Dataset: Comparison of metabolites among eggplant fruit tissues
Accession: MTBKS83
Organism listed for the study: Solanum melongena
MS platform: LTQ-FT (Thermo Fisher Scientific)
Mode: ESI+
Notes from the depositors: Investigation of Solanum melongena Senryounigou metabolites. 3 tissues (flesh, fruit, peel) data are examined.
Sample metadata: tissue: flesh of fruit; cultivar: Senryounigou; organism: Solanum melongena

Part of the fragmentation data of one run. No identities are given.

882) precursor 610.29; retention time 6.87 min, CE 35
- vs >60%: 397.28 / 448.31
- s 25-60%: 577.39
- m 5-25%: 195.17 / 236.22 / 365.32 / 366.32 / 368.18 / 398.32 / 436.13 / 449.37 / 578.46
- w <5%: 404.09 / 592.59

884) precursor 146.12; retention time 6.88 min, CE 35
- vs >60%: 87.03
- m 5-25%: 60.15
- w <5%: 88.02

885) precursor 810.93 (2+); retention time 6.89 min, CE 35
- vs >60%: 680.09 / 736.65
- m 5-25%: 666.12 / 680.94 / 722.51 / 737.57 / 788.13 / 793.40 / 994.68 / 1065.48 / 1164.66 / 1165.74 / 1221.70 / 1222.63

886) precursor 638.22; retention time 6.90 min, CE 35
- vs >60%: 298.99 / 322.94
- s 25-60%: 255.11 / 281.02 / 430.77 / 470.71 / 488.75
- m 5-25%: 418.91 / 452.93 / 454.22 / 454.83 / 602.85 / 620.04 / 620.92

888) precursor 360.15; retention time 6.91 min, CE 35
- vs >60%: 325.07
- s 25-60%: 213.10 / 270.19 / 324.20 / 341.11 / 342.22 / 342.99 / 351.05
- m 5-25%: 147.14 / 227.01 / 246.12 / 276.30 / 295.12 / 344.26

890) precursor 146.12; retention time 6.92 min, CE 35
- vs >60%: 87.06
- m 5-25%: 60.18 / 88.15

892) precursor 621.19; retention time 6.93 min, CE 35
- vs >60%: 298.91 / 323.10
- s 25-60%: 255.08 / 281.08 / 454.64 / 488.86 / 603.21
- m 5-25%: 229.14 / 325.08 / 396.72 / 470.16 / 486.61 / 547.32 / 602.31

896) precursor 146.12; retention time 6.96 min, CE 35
- vs >60%: 87.00
- m 5-25%: 60.16
- w <5%: 88.12

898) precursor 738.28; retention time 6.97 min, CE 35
- vs >60%: 255.03 / 298.89 / 322.94
- s 25-60%: 280.97 / 572.24
- m 5-25%: 228.52 / 272.86 / 304.89 / 452.81 / 538.33 / 554.39 / 612.86 / 690.46 / 720.88

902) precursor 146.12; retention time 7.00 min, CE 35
- vs >60%: 87.02
- m 5-25%: 60.02
- w <5%: 88.09 / 127.07 / 130.12

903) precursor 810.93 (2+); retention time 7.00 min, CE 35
- vs >60%: 680.08 / 736.63
- m 5-25%: 666.09 / 681.02 / 722.58 / 727.65 / 737.63 / 788.22 / 793.26 / 1065.54 / 1066.66 / 1164.54 / 1165.60 / 1221.70

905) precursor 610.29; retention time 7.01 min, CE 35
- vs >60%: 397.26 / 448.24
- s 25-60%: 449.24
- m 5-25%: 195.13 / 236.04 / 365.18 / 368.30 / 398.37 / 436.11 / 450.32 / 577.31 / 578.33
- w <5%: 348.25 / 437.34

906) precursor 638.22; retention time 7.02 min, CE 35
- vs >60%: 298.91 / 322.99
- s 25-60%: 255.12 / 281.15 / 488.63
- m 5-25%: 430.64 / 453.01 / 453.82 / 454.67 / 460.62 / 471.29 / 546.93 / 607.24 / 620.88

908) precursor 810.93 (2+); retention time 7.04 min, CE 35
- vs >60%: 680.11 / 736.63
- m 5-25%: 666.14 / 681.08 / 722.61 / 737.58 / 788.07 / 789.01 / 792.99 / 994.53 / 1065.58 / 1164.50 / 1165.63 / 1221.54

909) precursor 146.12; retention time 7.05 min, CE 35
- vs >60%: 87.00
- m 5-25%: 60.04 / 127.04 / 130.15
- w <5%: 88.09 / 99.07

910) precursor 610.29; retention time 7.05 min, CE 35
- vs >60%: 397.28 / 448.31
- s 25-60%: 449.41
- m 5-25%: 195.09 / 236.19 / 365.18 / 368.29 / 398.25 / 436.21 / 577.34 / 578.45
- w <5%: 366.37 / 399.33 / 592.43

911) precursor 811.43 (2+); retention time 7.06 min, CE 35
- vs >60%: 680.07 / 736.38 / 737.09
- s 25-60%: 1164.58
- m 5-25%: 666.12 / 681.02 / 722.67 / 738.07 / 788.10 / 793.30 / 1065.46 / 1165.60 / 1221.58 / 1222.63

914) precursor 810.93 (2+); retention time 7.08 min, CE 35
- vs >60%: 736.64
- s 25-60%: 680.07
- m 5-25%: 666.15 / 681.08 / 722.69 / 727.72 / 737.52 / 788.17 / 793.20 / 1065.59 / 1164.61 / 1165.65 / 1221.61 / 1222.64

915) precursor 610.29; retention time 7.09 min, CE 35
- vs >60%: 397.30 / 448.25
- m 5-25%: 195.21 / 236.23 / 365.36 / 368.32 / 398.36 / 436.18 / 449.20 / 577.38 / 578.27
- w <5%: 366.27 / 395.75 / 450.31

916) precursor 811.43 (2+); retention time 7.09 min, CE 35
- vs >60%: 736.66
- s 25-60%: 679.83 / 680.68
- m 5-25%: 665.80 / 666.61 / 722.73 / 737.60 / 787.88 / 788.63 / 1065.54 / 1164.61 / 1165.64 / 1221.54
- w <5%: 794.02

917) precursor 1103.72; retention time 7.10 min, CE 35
- vs >60%: 665.39
- s 25-60%: 666.49 / 1043.53 / 1083.77
- m 5-25%: 485.36 / 486.35 / 607.44 / 647.40 / 648.32 / 667.53 / 892.53 / 893.34 / 1044.58 / 1084.74

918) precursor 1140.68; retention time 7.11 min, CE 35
- vs >60%: 1081.63
- s 25-60%: 1082.70 / 1121.69 / 1122.65
- m 5-25%: 1010.68 / 1083.73 / 1084.73 / 1123.74
- w <5%: 879.61 / 1011.67 / 1053.76 / 1054.93 / 1121.08 / 1124.63

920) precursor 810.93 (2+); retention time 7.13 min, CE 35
- vs >60%: 680.11 / 736.62
- m 5-25%: 666.18 / 681.03 / 722.60 / 737.57 / 787.91 / 788.63 / 994.50 / 1065.51 / 1164.56 / 1165.68 / 1221.66 / 1222.61

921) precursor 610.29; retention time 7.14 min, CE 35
- vs >60%: 397.27 / 448.24
- m 5-25%: 195.09 / 236.15 / 365.29 / 368.12 / 398.31 / 436.26 / 449.30 / 577.28 / 578.30
- w <5%: 366.37 / 399.35 / 450.33

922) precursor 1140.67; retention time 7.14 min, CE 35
- vs >60%: 1081.63 / 1082.66
- s 25-60%: 1121.65 / 1122.65
- m 5-25%: 1083.64 / 1123.67
- w <5%: 879.59 / 914.45 / 983.20 / 1010.72 / 1053.71 / 1084.65 / 1111.64 / 1124.73

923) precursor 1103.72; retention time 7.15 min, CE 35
- vs >60%: 665.36
- s 25-60%: 666.38 / 1043.44 / 1044.59
- m 5-25%: 485.25 / 486.34 / 607.37 / 647.31 / 648.38 / 667.43 / 892.39 / 1045.63 / 1083.60 / 1084.63

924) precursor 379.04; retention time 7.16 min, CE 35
- vs >60%: 310.03
- s 25-60%: 312.02
- m 5-25%: 311.08

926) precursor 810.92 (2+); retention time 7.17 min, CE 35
- vs >60%: 736.60
- s 25-60%: 680.09 / 737.55
- m 5-25%: 666.10 / 681.10 / 722.61 / 727.69 / 788.19 / 793.80 / 1065.59 / 1164.63 / 1165.55 / 1221.70 / 1222.64

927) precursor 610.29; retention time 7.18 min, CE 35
- vs >60%: 397.31 / 448.27
- s 25-60%: 398.32
- m 5-25%: 195.18 / 236.31 / 365.18 / 368.37 / 436.13 / 449.30 / 577.36 / 578.34
- w <5%: 366.35 / 399.41 / 434.23

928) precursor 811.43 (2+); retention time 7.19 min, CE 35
- vs >60%: 736.67
- s 25-60%: 680.09
- m 5-25%: 666.14 / 681.00 / 722.68 / 727.69 / 737.71 / 788.18 / 793.69 / 1065.54 / 1164.65 / 1165.61 / 1221.64 / 1222.72

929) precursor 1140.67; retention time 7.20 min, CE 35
- vs >60%: 1081.64
- s 25-60%: 1082.71 / 1121.68
- m 5-25%: 1010.67 / 1011.64 / 1083.64 / 1084.71 / 1122.68 / 1123.66
- w <5%: 879.54 / 1053.89 / 1124.66

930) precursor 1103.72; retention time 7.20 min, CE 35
- vs >60%: 665.36
- s 25-60%: 666.48 / 1043.42 / 1044.50
- m 5-25%: 339.21 / 485.43 / 486.38 / 607.36 / 647.28 / 648.39 / 892.47 / 1045.72 / 1083.62 / 1084.71

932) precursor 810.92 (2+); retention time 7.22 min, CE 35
- vs >60%: 679.87 / 736.43 / 737.17
- s 25-60%: 680.57 / 788.19 / 1164.55
- m 5-25%: 665.90 / 666.58 / 722.70 / 793.21 / 1065.59 / 1165.63 / 1221.61 / 1222.64

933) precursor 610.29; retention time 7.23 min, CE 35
- vs >60%: 397.20 / 448.30
- s 25-60%: 398.34 / 577.35
- m 5-25%: 195.23 / 236.30 / 365.27 / 368.36 / 436.25 / 449.30 / 578.39
- w <5%: 224.26 / 366.35 / 399.40

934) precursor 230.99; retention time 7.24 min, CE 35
- vs >60%: 211.50 / 212.20
- s 25-60%: 128.91 / 184.18 / 213.29 / 214.34
- m 5-25%: 86.17 / 142.28 / 166.13 / 182.19 / 185.26 / 186.23 / 187.41 / 195.14

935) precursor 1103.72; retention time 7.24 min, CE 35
- vs >60%: 665.34
- s 25-60%: 666.33 / 1043.48 / 1083.68
- m 5-25%: 339.24 / 485.39 / 607.58 / 647.33 / 648.45 / 667.41 / 834.39 / 892.35 / 1044.52 / 1084.73

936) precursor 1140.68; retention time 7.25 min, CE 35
- vs >60%: 1081.67
- s 25-60%: 1082.72 / 1121.71
- m 5-25%: 1083.63 / 1084.63 / 1122.76 / 1123.80
- w <5%: 1010.49 / 1011.48 / 1053.68 / 1124.71

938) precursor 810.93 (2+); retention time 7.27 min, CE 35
- vs >60%: 736.66
- s 25-60%: 679.86 / 680.56
- m 5-25%: 666.12 / 722.72 / 728.60 / 737.61 / 788.04 / 788.88 / 1065.50 / 1164.58 / 1165.66 / 1221.59 / 1222.57

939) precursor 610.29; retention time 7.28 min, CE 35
- vs >60%: 397.26 / 448.21
- s 25-60%: 577.35
- m 5-25%: 195.07 / 236.16 / 365.21 / 366.25 / 368.26 / 398.31 / 436.16 / 449.22 / 578.34
- w <5%: 437.24 / 450.33

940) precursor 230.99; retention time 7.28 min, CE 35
- vs >60%: 212.14 / 213.21
- s 25-60%: 168.05 / 184.06 / 194.06 / 202.11 / 214.25
- m 5-25%: 86.08 / 130.98 / 142.09 / 175.71 / 186.79 / 190.37 / 204.11

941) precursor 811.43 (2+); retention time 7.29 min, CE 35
- vs >60%: 736.64
- s 25-60%: 679.81 / 680.61
- m 5-25%: 666.15 / 722.67 / 723.66 / 727.75 / 737.63 / 787.92 / 788.72 / 1065.45 / 1066.55 / 1164.58 / 1165.59

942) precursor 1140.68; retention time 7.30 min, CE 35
- vs >60%: 1081.61 / 1082.71
- s 25-60%: 1083.74 / 1121.63 / 1122.68
- m 5-25%: 1011.09 / 1053.66 / 1084.65 / 1123.69
- w <5%: 914.25 / 915.47 / 1111.47

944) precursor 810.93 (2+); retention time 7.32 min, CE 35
- vs >60%: 680.15 / 736.65
- s 25-60%: 737.66 / 1164.65
- m 5-25%: 666.16 / 680.99 / 722.75 / 727.93 / 788.12 / 793.55 / 1065.50 / 1165.64 / 1221.66 / 1222.67

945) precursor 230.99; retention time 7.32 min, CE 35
- vs >60%: 212.25 / 214.24
- s 25-60%: 184.03 / 194.30 / 213.21
- m 5-25%: 86.04 / 115.91 / 127.19 / 142.11 / 182.10 / 186.13 / 198.26 / 201.17 / 215.19

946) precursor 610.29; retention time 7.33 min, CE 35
- vs >60%: 397.22 / 448.26
- s 25-60%: 398.28
- m 5-25%: 195.07 / 236.17 / 365.25 / 368.31 / 436.23 / 449.25 / 577.31 / 578.36
- w <5%: 366.20 / 399.37 / 434.27

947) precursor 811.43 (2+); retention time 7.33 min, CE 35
- vs >60%: 680.09 / 736.40 / 737.07
- s 25-60%: 666.17 / 1164.51
- m 5-25%: 681.02 / 722.62 / 738.02 / 787.94 / 788.65 / 793.29 / 1065.57 / 1165.63 / 1221.56

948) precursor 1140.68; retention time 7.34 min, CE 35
- vs >60%: 1081.63 / 1082.65
- s 25-60%: 1121.70
- m 5-25%: 1010.84 / 1011.64 / 1083.62 / 1084.72 / 1122.65 / 1123.72
- w <5%: 1111.43 / 1124.83

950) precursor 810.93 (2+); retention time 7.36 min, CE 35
- vs >60%: 680.11 / 736.59
- m 5-25%: 666.17 / 681.13 / 722.65 / 737.48 / 788.11 / 793.44 / 1065.53 / 1066.40 / 1164.60 / 1165.55 / 1221.59 / 1222.64

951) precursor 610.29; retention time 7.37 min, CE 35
- vs >60%: 397.27 / 448.29
- s 25-60%: 398.29 / 449.27
- m 5-25%: 195.12 / 236.23 / 365.28 / 368.18 / 436.33 / 577.31 / 578.30
- w <5%: 366.33 / 450.23 / 592.32

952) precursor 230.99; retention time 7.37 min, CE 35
- vs >60%: 212.13
- s 25-60%: 86.16 / 142.15 / 202.34 / 213.12 / 214.16
- m 5-25%: 130.12 / 147.25 / 154.35 / 166.21 / 168.03 / 184.11 / 186.01 / 196.20

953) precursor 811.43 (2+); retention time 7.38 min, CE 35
- vs >60%: 736.66
- s 25-60%: 679.91 / 680.66
- m 5-25%: 666.22 / 722.40 / 723.07 / 737.57 / 788.00 / 788.68 / 793.28 / 1065.48 / 1164.65 / 1165.66 / 1221.59

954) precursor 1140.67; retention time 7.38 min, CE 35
- vs >60%: 1081.68 / 1082.68
- s 25-60%: 1083.65 / 1121.77
- m 5-25%: 1010.61 / 1084.64 / 1122.78 / 1123.78
- w <5%: 880.63 / 914.74 / 1053.46 / 1111.73 / 1124.79

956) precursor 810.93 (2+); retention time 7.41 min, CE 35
- vs >60%: 736.40 / 737.07
- s 25-60%: 679.87 / 680.60 / 1164.61
- m 5-25%: 665.87 / 666.56 / 722.42 / 723.15 / 787.88 / 788.65 / 1065.59 / 1165.64 / 1221.72

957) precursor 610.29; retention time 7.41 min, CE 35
- vs >60%: 397.20 / 448.29
- s 25-60%: 398.28 / 577.30
- m 5-25%: 195.15 / 236.32 / 365.29 / 368.17 / 436.26 / 449.33 / 578.34
- w <5%: 366.24 / 399.32 / 450.37

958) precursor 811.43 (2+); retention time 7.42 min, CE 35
- vs >60%: 736.65
- s 25-60%: 680.13
- m 5-25%: 666.16 / 681.07 / 722.40 / 723.15 / 727.71 / 737.60 / 788.13 / 793.52 / 1065.46 / 1164.59 / 1165.62 / 1221.63

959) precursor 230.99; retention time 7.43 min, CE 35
- vs >60%: 212.12
- s 25-60%: 184.05 / 213.15 / 214.18
- m 5-25%: 70.16 / 86.21 / 142.19 / 168.12 / 182.38 / 186.17 / 194.25 / 198.86 / 202.17 / 223.15

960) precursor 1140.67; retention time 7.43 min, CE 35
- vs >60%: 1081.65
- s 25-60%: 1082.71 / 1121.65
- m 5-25%: 1083.68 / 1084.73 / 1122.69 / 1123.80
- w <5%: 880.48 / 1010.42 / 1053.69 / 1054.71 / 1077.86 / 1111.94 / 1124.73

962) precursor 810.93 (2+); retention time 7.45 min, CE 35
- vs >60%: 680.12 / 736.62
- m 5-25%: 665.86 / 666.58 / 680.95 / 722.52 / 723.13 / 737.61 / 787.93 / 788.75 / 1065.57 / 1164.61 / 1165.62 / 1221.67

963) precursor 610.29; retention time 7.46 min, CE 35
- vs >60%: 397.25 / 448.29
- m 5-25%: 195.10 / 236.22 / 365.29 / 368.22 / 398.29 / 436.18 / 449.32 / 577.28 / 578.38
- w <5%: 366.21 / 399.30 / 450.28

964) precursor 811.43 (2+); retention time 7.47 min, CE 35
- vs >60%: 736.66
- s 25-60%: 680.11
- m 5-25%: 666.13 / 681.10 / 722.70 / 727.74 / 737.64 / 788.13 / 789.08 / 793.68 / 1065.64 / 1164.62 / 1165.65 / 1221.65

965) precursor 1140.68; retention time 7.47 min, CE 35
- vs >60%: 1081.67
- s 25-60%: 1082.73 / 1121.70
- m 5-25%: 1054.55 / 1083.60 / 1122.74 / 1123.83
- w <5%: 1010.60 / 1053.59 / 1084.87 / 1124.62

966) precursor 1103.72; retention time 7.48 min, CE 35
- vs >60%: 665.36
- s 25-60%: 666.41 / 1043.53
- m 5-25%: 485.39 / 486.43 / 504.37 / 607.34 / 608.48 / 647.52 / 892.45 / 1044.51 / 1045.39 / 1083.70 / 1084.68

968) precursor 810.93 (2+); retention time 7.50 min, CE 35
- vs >60%: 680.07 / 736.32 / 737.09
- s 25-60%: 666.10 / 1164.59
- m 5-25%: 681.02 / 722.38 / 723.13 / 727.79 / 787.90 / 788.55 / 1065.54 / 1165.59 / 1221.57

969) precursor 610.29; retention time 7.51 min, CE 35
- vs >60%: 397.27 / 448.27
- s 25-60%: 577.35
- m 5-25%: 195.16 / 236.20 / 365.28 / 366.31 / 368.25 / 398.33 / 436.20 / 449.28 / 578.39
- w <5%: 395.32 / 450.21

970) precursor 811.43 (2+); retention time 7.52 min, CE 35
- vs >60%: 736.62
- s 25-60%: 679.86 / 680.56
- m 5-25%: 666.08 / 722.63 / 737.60 / 788.21 / 1065.54 / 1164.55 / 1165.60 / 1221.64 / 1222.69
- w <5%: 727.82 / 1066.50

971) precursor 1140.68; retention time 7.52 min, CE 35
- vs >60%: 1081.62 / 1082.62
- s 25-60%: 1121.60
- m 5-25%: 1010.64 / 1083.74 / 1122.62 / 1123.66 / 1124.66
- w <5%: 879.71 / 1011.51 / 1053.69 / 1054.66 / 1084.79 / 1111.62

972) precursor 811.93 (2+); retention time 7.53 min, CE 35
- vs >60%: 736.63
- s 25-60%: 680.10
- m 5-25%: 666.13 / 681.10 / 722.67 / 737.58 / 787.93 / 788.67 / 793.73 / 1065.53 / 1164.55 / 1165.52 / 1221.76
- w <5%: 727.92

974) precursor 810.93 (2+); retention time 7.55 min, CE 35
- vs >60%: 679.90 / 736.36 / 737.03
- s 25-60%: 680.62
- m 5-25%: 665.90 / 666.64 / 722.43 / 723.08 / 788.19 / 793.33 / 1065.50 / 1164.58 / 1165.61 / 1221.53

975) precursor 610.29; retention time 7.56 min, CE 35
- vs >60%: 397.23 / 448.32
- s 25-60%: 577.34
- m 5-25%: 195.20 / 236.29 / 365.24 / 368.36 / 398.34 / 436.21 / 449.30 / 578.40
- w <5%: 366.30 / 450.36 / 592.50

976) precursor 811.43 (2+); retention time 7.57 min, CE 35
- vs >60%: 680.09 / 736.35 / 736.96
- s 25-60%: 666.11 / 737.74 / 788.21 / 1164.61
- m 5-25%: 681.06 / 722.62 / 793.30 / 794.13 / 1065.51 / 1165.62 / 1221.70

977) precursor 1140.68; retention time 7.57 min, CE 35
- vs >60%: 1081.68
- s 25-60%: 1082.70 / 1121.68
- m 5-25%: 1083.70 / 1084.80 / 1122.73 / 1123.70
- w <5%: 914.66 / 1010.62 / 1053.58 / 1054.55 / 1111.63

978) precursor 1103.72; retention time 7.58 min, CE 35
- vs >60%: 665.32
- s 25-60%: 666.32 / 1043.44
- m 5-25%: 485.50 / 486.31 / 607.40 / 647.35 / 648.44 / 667.58 / 892.34 / 893.44 / 1044.55 / 1083.58 / 1084.60

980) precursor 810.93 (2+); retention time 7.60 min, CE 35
- vs >60%: 736.68
- s 25-60%: 679.85 / 680.57
- m 5-25%: 666.04 / 722.56 / 727.74 / 737.58 / 788.17 / 793.19 / 1065.56 / 1164.58 / 1165.56 / 1221.62 / 1222.71

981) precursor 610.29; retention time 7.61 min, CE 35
- vs >60%: 397.27 / 448.29
- m 5-25%: 195.18 / 236.29 / 365.26 / 368.12 / 398.34 / 436.17 / 449.24 / 577.40 / 578.39
- w <5%: 366.24 / 399.32 / 437.31

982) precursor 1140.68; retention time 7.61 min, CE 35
- vs >60%: 1081.65 / 1082.63
- s 25-60%: 1121.64
- m 5-25%: 1083.67 / 1084.63 / 1122.73 / 1123.65
- w <5%: 914.63 / 1010.54 / 1011.65 / 1053.71 / 1111.63

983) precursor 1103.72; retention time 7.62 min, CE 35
- vs >60%: 665.33
- s 25-60%: 647.40 / 666.43 / 1043.50
- m 5-25%: 485.44 / 486.31 / 536.20 / 607.33 / 667.46 / 892.51 / 893.44 / 1044.43 / 1083.54 / 1084.63

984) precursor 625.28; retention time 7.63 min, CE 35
- vs >60%: 607.35
- s 25-60%: 413.20 / 608.38
- m 5-25%: 381.31 / 382.37 / 395.25 / 396.23 / 411.39 / 414.40 / 593.54 / 594.43
- w <5%: 195.10 / 436.25 / 448.30

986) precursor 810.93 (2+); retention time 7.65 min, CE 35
- vs >60%: 680.08 / 736.65
- m 5-25%: 666.16 / 680.98 / 722.37 / 723.11 / 737.58 / 787.97 / 788.71 / 793.25 / 1065.54 / 1164.58 / 1165.57 / 1221.61

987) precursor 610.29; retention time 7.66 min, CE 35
- vs >60%: 397.21 / 448.27
- m 5-25%: 195.19 / 236.26 / 365.33 / 368.26 / 398.25 / 436.37 / 449.42 / 577.32 / 578.32
- w <5%: 366.35 / 450.32 / 592.32

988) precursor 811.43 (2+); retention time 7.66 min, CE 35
- vs >60%: 736.63
- s 25-60%: 679.89 / 680.53
- m 5-25%: 666.09 / 722.40 / 723.18 / 737.60 / 788.33 / 793.17 / 1065.55 / 1164.61 / 1165.55 / 1221.69 / 1222.56

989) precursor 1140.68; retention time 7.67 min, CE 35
- vs >60%: 1081.66 / 1082.70
- s 25-60%: 1121.71
- m 5-25%: 1010.66 / 1083.67 / 1122.63 / 1123.66
- w <5%: 914.66 / 1011.59 / 1053.62 / 1054.70 / 1084.67 / 1111.79 / 1124.88

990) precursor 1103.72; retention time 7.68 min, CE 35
- vs >60%: 665.31
- s 25-60%: 647.32 / 666.40 / 1043.43
- m 5-25%: 485.39 / 486.38 / 607.45 / 648.37 / 667.45 / 834.28 / 892.40 / 1044.63 / 1083.61 / 1084.56

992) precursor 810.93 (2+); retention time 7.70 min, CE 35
- vs >60%: 680.11 / 736.70
- m 5-25%: 666.13 / 681.13 / 722.58 / 737.58 / 788.23 / 1065.61 / 1164.59 / 1165.58 / 1221.63 / 1222.54
- w <5%: 723.63 / 728.64

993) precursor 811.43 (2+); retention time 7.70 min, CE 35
- vs >60%: 736.67
- s 25-60%: 680.14
- m 5-25%: 665.94 / 666.55 / 681.07 / 722.70 / 737.61 / 788.16 / 793.66 / 1065.46 / 1164.61 / 1165.64 / 1221.55 / 1222.59

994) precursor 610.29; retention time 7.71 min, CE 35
- vs >60%: 397.24 / 448.25
- m 5-25%: 195.19 / 236.22 / 365.22 / 366.34 / 368.22 / 398.25 / 436.30 / 449.33 / 450.33 / 577.32 / 578.29
- w <5%: 434.28

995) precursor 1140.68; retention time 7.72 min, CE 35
- vs >60%: 1081.58
- s 25-60%: 1082.62 / 1121.64
- m 5-25%: 1083.65 / 1084.63 / 1122.65 / 1123.54
- w <5%: 879.60 / 1011.50 / 1053.75 / 1111.75 / 1112.84 / 1124.69

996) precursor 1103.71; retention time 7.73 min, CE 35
- vs >60%: 665.43
- s 25-60%: 666.43 / 1043.46
- m 5-25%: 485.38 / 486.33 / 504.23 / 607.35 / 647.32 / 648.27 / 667.41 / 892.60 / 1044.45 / 1083.61 / 1084.75

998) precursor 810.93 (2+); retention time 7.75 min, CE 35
- vs >60%: 680.14 / 736.36 / 737.08
- s 25-60%: 666.18 / 722.65 / 788.18 / 1164.56
- m 5-25%: 680.90 / 737.95 / 793.12 / 1065.56 / 1165.62 / 1221.62 / 1222.63

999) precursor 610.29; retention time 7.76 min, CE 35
- vs >60%: 397.26 / 448.30
- m 5-25%: 195.17 / 236.28 / 365.34 / 366.32 / 368.27 / 398.31 / 436.22 / 449.25 / 577.36 / 578.39
- w <5%: 450.35 / 592.30

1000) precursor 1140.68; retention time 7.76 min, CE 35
- vs >60%: 1081.67
- s 25-60%: 1082.70 / 1121.72 / 1122.75
- m 5-25%: 1010.74 / 1083.65 / 1084.77 / 1123.79
- w <5%: 914.59 / 1053.70 / 1054.75 / 1111.78 / 1124.68

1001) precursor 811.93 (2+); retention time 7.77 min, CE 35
- vs >60%: 736.61
- s 25-60%: 679.89 / 680.55
- m 5-25%: 666.07 / 667.12 / 722.71 / 737.49 / 788.06 / 793.24 / 1065.54 / 1066.67 / 1164.60 / 1165.68 / 1221.57
